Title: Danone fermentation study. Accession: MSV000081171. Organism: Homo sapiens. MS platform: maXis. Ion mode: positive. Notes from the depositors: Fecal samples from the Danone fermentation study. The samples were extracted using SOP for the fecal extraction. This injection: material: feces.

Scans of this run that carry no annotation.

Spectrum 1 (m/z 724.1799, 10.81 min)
- ++++ (over 70%): 685.4341
- +++ (30 to 70%): 686.4388
- ++ (10 to 30%): 505.3304, 226.9505, 706.1409, 325.2166, 721.4692, 721.5904, 525.3467, 213.1064, 409.2646, 554.3741, 158.9595, 701.0817, 563.3749

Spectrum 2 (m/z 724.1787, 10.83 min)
- ++++ (over 70%): 685.4344
- +++ (30 to 70%): 686.4474
- ++ (10 to 30%): 721.5029, 724.1806, 706.1393, 525.3577, 226.9529, 722.4825, 705.4849, 709.4831, 503.3117, 313.2005, 687.4392, 387.2339, 563.3727

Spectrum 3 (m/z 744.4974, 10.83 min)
- ++++ (over 70%): 725.8323, 725.4953, 726.1602
- ++ (10 to 30%): 744.4922, 726.4978, 726.8340, 226.9507, 150.1266, 725.5818
- + (up to 10%): 725.1492, 294.9352, 741.5135, 741.1339, 430.9121, 725.7579, 726.2471, 724.7726, 742.4987, 544.9529, 676.5914, 741.6959, 725.6749, 405.9524, 713.8553, 724.6335, 362.9333, 677.5816, 724.8685, 200.9471, 218.9900, 345.9687, 740.5519, 339.1458, 719.9706, 742.6005, 474.9346

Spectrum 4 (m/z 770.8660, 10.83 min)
- ++++ (over 70%): 226.9502
- +++ (30 to 70%): 158.9631
- ++ (10 to 30%): 362.9254, 725.8342, 430.9165, 769.1850, 744.8356, 498.8894, 566.8943, 725.4954, 706.6262, 634.8724
- + (up to 10%): 726.1602, 744.5034, 768.8423, 745.1680, 726.8194, 567.8718, 706.4122, 200.9508, 298.9706, 744.1687, 184.8935, 769.1360, 163.0265, 431.9104, 745.5033, 726.4957, 738.7525, 769.2830, 265.9674, 455.7175, 725.7729, 733.4811, 496.3416, 357.2773

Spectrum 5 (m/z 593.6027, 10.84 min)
- ++++ (over 70%): 310.3102
- +++ (30 to 70%): 593.5945
- ++ (10 to 30%): 226.9518, 327.3369, 311.3098, 591.4017, 328.3422
- + (up to 10%): 140.9709, 590.3936, 133.0874, 591.5858, 120.9860, 262.9116, 122.9842, 590.5602, 309.3242, 130.9717, 184.8876, 158.9513, 589.5689, 282.2530, 524.8422, 590.0563, 135.0015, 276.1633, 324.9074, 286.9201, 228.8675, 253.8702, 329.3424, 132.9841, 173.0145, 358.3762, 386.1860, 318.9935, 340.2621

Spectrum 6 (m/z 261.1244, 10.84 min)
- ++++ (over 70%): 90.9790
- +++ (30 to 70%): 149.0542, 155.0609, 199.9663, 206.1119, 239.0349, 126.9696
- ++ (10 to 30%): 245.1499, 220.1708, 90.9623

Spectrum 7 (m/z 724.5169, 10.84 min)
- ++++ (over 70%): 685.4288
- +++ (30 to 70%): 686.4398
- ++ (10 to 30%): 226.9475, 331.2071, 505.3325, 467.3092, 496.8344, 621.4377, 554.3759

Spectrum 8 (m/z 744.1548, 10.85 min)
- ++++ (over 70%): 725.4966, 725.8296
- +++ (30 to 70%): 726.1587
- ++ (10 to 30%): 726.5010, 226.9492, 150.1281
- + (up to 10%): 430.9168, 725.1555, 676.6009, 726.8347, 387.2300, 741.0281, 723.9642, 742.4972, 158.9602, 725.3979, 698.5698, 265.9588, 722.7008, 741.5007, 311.3169, 732.5599, 725.6827, 478.3165, 702.8762, 724.9517, 726.3150, 742.1616, 336.9167, 275.0930, 659.4346, 741.7235, 724.5980, 741.2394

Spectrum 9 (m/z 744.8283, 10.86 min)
- ++++ (over 70%): 725.8305, 725.4948
- +++ (30 to 70%): 726.1664, 744.8301, 726.4997
- ++ (10 to 30%): 226.9507
- + (up to 10%): 726.8264, 158.9628, 676.6006, 90.9791, 725.1722, 200.9506, 430.9125, 150.1249, 362.9173, 472.9097, 742.9888, 741.9828, 129.9884, 726.3278, 742.5059, 743.1623, 725.6542, 540.8784, 561.3632, 729.1495, 417.2396, 681.0263, 742.8438

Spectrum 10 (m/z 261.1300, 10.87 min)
- ++++ (over 70%): 261.1292
- + (up to 10%): 90.9755, 123.1129, 139.9786, 177.0111, 126.0256, 179.1073, 203.1008, 162.0626, 236.0652, 259.1224

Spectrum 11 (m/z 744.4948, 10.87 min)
- ++++ (over 70%): 725.4945, 725.8328
- +++ (30 to 70%): 744.4973, 726.1630
- ++ (10 to 30%): 726.4909, 150.1264
- + (up to 10%): 226.9502, 742.8472, 430.9114, 742.5079, 498.8872, 336.9226, 608.8770, 726.8181, 741.5118, 200.9502, 333.2050, 294.9407, 338.9535, 716.4335, 365.1299, 531.3242, 654.0078, 671.9177

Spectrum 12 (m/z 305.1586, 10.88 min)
- ++++ (over 70%): 305.1558
- ++ (10 to 30%): 212.2367, 303.1435
- + (up to 10%): 252.9526, 169.0419, 190.0161, 167.9902, 236.9862, 189.9823

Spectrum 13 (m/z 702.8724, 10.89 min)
- ++++ (over 70%): 226.9503
- +++ (30 to 70%): 430.9092, 158.9626
- ++ (10 to 30%): 362.9251, 498.8961, 699.4543, 365.1334
- + (up to 10%): 566.8828, 700.6468, 294.9353, 430.8591, 227.9517, 366.1369, 698.9374, 641.9490, 117.0922, 90.9806, 701.3519, 337.1083, 363.9401, 500.8985, 226.9091, 677.3599, 699.0026, 699.9667, 701.3043, 184.8869, 430.7664, 699.5901, 701.2085, 634.8705, 670.1745, 100.1119, 224.9827, 296.9915, 620.3925

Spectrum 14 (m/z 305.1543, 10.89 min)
- ++++ (over 70%): 305.1563
- + (up to 10%): 303.1382, 212.2334, 91.0548, 111.1178, 134.9978, 183.0298, 156.8786, 129.9639, 261.1444, 175.0757, 303.0937

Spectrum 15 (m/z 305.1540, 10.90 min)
- ++++ (over 70%): 305.1562
- + (up to 10%): 212.2397, 219.1849, 247.1331, 303.1342, 91.0549, 237.1098, 168.0312, 128.9385, 303.1786, 193.0892, 234.9107

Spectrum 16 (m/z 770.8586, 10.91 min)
- ++++ (over 70%): 226.9504
- ++ (10 to 30%): 498.8991, 430.9129, 362.9231, 744.8248, 566.8876, 158.9622, 725.8357, 744.1668, 726.1642, 634.8655
- + (up to 10%): 725.4952, 726.8367, 744.5023, 745.1636, 745.4940, 726.4977, 90.9781, 226.9099, 769.1768, 498.8338, 767.5470, 227.9607, 634.8186, 768.8497, 294.9355, 297.9956, 729.4750, 434.9542, 744.5773, 298.9703, 432.9234, 343.2045, 702.8856, 768.2296, 768.2751

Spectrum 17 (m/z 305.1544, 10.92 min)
- ++++ (over 70%): 305.1571
- + (up to 10%): 303.1414, 91.0538, 90.9769, 80.0505, 287.1672

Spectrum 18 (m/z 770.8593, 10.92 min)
- ++++ (over 70%): 226.9506
- +++ (30 to 70%): 498.9018
- ++ (10 to 30%): 158.9618, 430.9120, 362.9239, 566.8884, 744.4961, 726.1635, 725.8240, 725.4960
- + (up to 10%): 726.4928, 744.8338, 769.1965, 634.8641, 745.1629, 499.8960, 745.8447, 498.8602, 226.9017, 745.4935, 768.0046, 227.9488, 768.8582, 702.8653, 455.9028, 635.8851, 90.9766, 745.2255, 243.9452, 298.9679, 431.9189, 729.5259, 294.9292, 227.1749, 639.3926, 726.0889

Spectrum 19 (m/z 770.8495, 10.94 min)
- ++++ (over 70%): 226.9518
- +++ (30 to 70%): 158.9629
- ++ (10 to 30%): 498.8999, 744.8364, 430.9108, 362.9219, 725.4977, 726.1625, 566.8876, 745.1632, 725.8242, 744.5024
- + (up to 10%): 90.9777, 227.9533, 726.5065, 744.1624, 745.5078, 634.8637, 768.8455, 769.1802, 744.0997, 296.9967, 357.2053, 768.5127, 566.8419, 692.3705, 759.2034, 719.4861, 431.9238, 420.8930, 499.9091, 216.9231, 432.9259, 567.8915, 702.8802, 278.8594

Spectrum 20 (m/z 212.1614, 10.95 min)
- ++++ (over 70%): 130.0857
- +++ (30 to 70%): 212.1638
- + (up to 10%): 128.1460, 97.0991, 131.0871, 102.0910, 170.1879, 113.0588

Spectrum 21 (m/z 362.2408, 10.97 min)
- ++++ (over 70%): 362.2422, 226.9510
- +++ (30 to 70%): 90.9763, 158.9627
- + (up to 10%): 360.3609, 226.8769, 134.0113, 210.1027

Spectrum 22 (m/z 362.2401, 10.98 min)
- ++++ (over 70%): 362.2422
- +++ (30 to 70%): 226.9512, 158.9637, 90.9773
- + (up to 10%): 159.9633, 219.0744, 274.3265, 229.0070, 226.8930, 227.9539, 360.3589, 226.9185, 269.2961, 243.0933, 294.9513, 91.9780, 224.9696, 237.0872, 347.0674, 314.2054

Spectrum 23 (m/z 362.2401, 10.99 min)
- ++++ (over 70%): 362.2404
- ++ (10 to 30%): 226.9515, 158.9618, 90.9766
- + (up to 10%): 360.3547, 122.1651, 80.9465, 269.2989, 344.2156, 287.2002, 359.7188, 268.3048, 360.2231, 246.0239, 149.0219, 161.0096

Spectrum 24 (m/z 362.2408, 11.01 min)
- ++++ (over 70%): 362.2412
- +++ (30 to 70%): 226.9510
- ++ (10 to 30%): 90.9768, 158.9633
- + (up to 10%): 360.3677, 239.1248, 360.1955, 108.9897, 353.2914, 360.4079, 160.9715, 150.1262, 202.0798, 224.0155, 184.8865

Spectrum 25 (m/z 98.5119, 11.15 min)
- ++++ (over 70%): 96.0095, 87.0043
- ++ (10 to 30%): 97.0116, 90.9472, 77.9924
- + (up to 10%): 95.0119, 86.0064, 88.0050, 83.9971, 87.1076, 88.0241, 96.0513

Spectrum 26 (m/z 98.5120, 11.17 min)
- ++++ (over 70%): 96.0095, 87.0044
- ++ (10 to 30%): 97.0108, 77.9983, 90.9456
- + (up to 10%): 95.0127, 79.0000, 85.9913, 88.0211, 96.9249, 74.9527

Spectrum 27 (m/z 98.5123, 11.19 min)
- ++++ (over 70%): 87.0050, 96.0093
- ++ (10 to 30%): 88.0056
- + (up to 10%): 95.0134, 90.9492, 97.0122, 87.0917, 89.0026, 77.9989, 89.9601, 74.9520

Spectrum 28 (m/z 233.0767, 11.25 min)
- ++++ (over 70%): 233.0784
- +++ (30 to 70%): 211.9450
- ++ (10 to 30%): 193.9262, 105.0338, 209.0689, 215.0206, 205.9364
- + (up to 10%): 180.9058, 191.9361, 220.0654, 156.9055, 159.9691, 216.0220, 190.9247, 228.9669, 168.9477, 161.9929, 166.9893, 190.9701, 187.9282, 210.9269, 197.0238, 208.9904, 223.0443, 229.9361, 83.0596, 179.1480, 170.9129, 226.9546, 192.9779

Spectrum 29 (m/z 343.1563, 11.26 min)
- ++++ (over 70%): 163.0756
- ++ (10 to 30%): 105.0327, 295.8650
- + (up to 10%): 222.9650, 318.8872, 314.8327, 317.8251, 179.9186, 306.3728, 165.0823, 329.2809, 235.9678, 293.3629, 336.2665, 238.8162, 244.8618, 263.8777, 264.8860, 272.8522, 302.9499, 327.0976, 332.8916, 152.9989, 306.7529, 321.3346, 319.9424, 164.0661, 271.8915, 323.0759, 336.8382, 218.8697, 256.9404, 323.8186

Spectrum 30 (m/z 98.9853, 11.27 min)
- ++++ (over 70%): 98.9843, 87.0052
- +++ (30 to 70%): 96.0105
- + (up to 10%): 88.0050, 90.9481, 97.0090, 96.1147

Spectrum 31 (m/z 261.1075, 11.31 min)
- ++++ (over 70%): 261.1106
- ++ (10 to 30%): 252.9441, 256.9504
- + (up to 10%): 105.0348, 192.0515, 235.0246, 154.9408, 168.9816, 146.0034, 191.9958, 193.9331, 201.8613, 136.9294, 216.9833, 180.8825, 128.9629, 237.0116

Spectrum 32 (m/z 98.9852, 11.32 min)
- ++++ (over 70%): 98.9845, 87.0036, 96.0101
- ++ (10 to 30%): 97.0088, 90.9463
- + (up to 10%): 76.9327

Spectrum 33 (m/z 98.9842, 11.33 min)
- ++++ (over 70%): 98.9838, 87.0051
- +++ (30 to 70%): 96.0103
- ++ (10 to 30%): 90.9441
- + (up to 10%): 97.0084

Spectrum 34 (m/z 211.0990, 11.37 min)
- ++++ (over 70%): 149.0601
- +++ (30 to 70%): 105.0336
- ++ (10 to 30%): 170.9182, 188.9305, 130.0940, 193.9241, 205.9350, 150.0676
- + (up to 10%): 97.0994, 144.0019, 178.9850, 177.1013, 206.9320, 133.0979, 168.9198, 137.9655

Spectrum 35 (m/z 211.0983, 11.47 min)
- ++++ (over 70%): 149.0606
- +++ (30 to 70%): 105.0347
- + (up to 10%): 187.9337, 133.0885, 195.1283, 113.9629, 129.0497, 95.0485, 106.0350, 151.0647, 107.0802, 155.9741, 169.0820, 115.9987, 130.0794, 141.9682, 204.9771

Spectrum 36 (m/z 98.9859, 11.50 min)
- ++++ (over 70%): 98.9841
- +++ (30 to 70%): 96.0106
- ++ (10 to 30%): 87.0039
- + (up to 10%): 97.0121, 77.9988, 86.9903

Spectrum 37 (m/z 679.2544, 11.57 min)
- ++++ (over 70%): 365.1366
- +++ (30 to 70%): 366.1435, 337.1019
- ++ (10 to 30%): 338.1020
- + (up to 10%): 367.1436, 561.8168, 366.0839, 482.8218, 582.7307, 369.9001, 485.0757, 542.7719, 624.6951, 475.6793, 589.4507, 210.0281, 588.3393, 615.1686, 612.7748, 633.5543, 665.2576, 585.0202, 609.0163, 614.3810, 575.1904, 596.4530, 666.2233, 629.8351, 438.7907, 518.3572, 619.0369, 520.6104, 365.0774, 390.2037, 660.7396, 340.1008

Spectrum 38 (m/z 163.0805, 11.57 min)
- ++++ (over 70%): 105.0340
- ++ (10 to 30%): 154.9895, 160.9880, 84.9591, 136.9892, 139.9814, 131.9668, 145.0471, 116.9680

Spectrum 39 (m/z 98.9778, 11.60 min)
- ++++ (over 70%): 87.0047
- +++ (30 to 70%): 96.0102
- ++ (10 to 30%): 90.9473

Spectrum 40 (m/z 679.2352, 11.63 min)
- ++++ (over 70%): 365.1375, 337.1024
- ++ (10 to 30%): 366.1385, 149.0426, 127.1381, 344.9586
- + (up to 10%): 339.0912, 487.8779, 659.5966, 623.0946, 556.3652, 337.0320, 598.1026, 620.2491, 477.8697, 581.4700, 243.0969, 583.6010, 149.0597, 224.9327, 613.0786, 367.1487, 614.8125, 619.1786, 382.9640, 573.0356
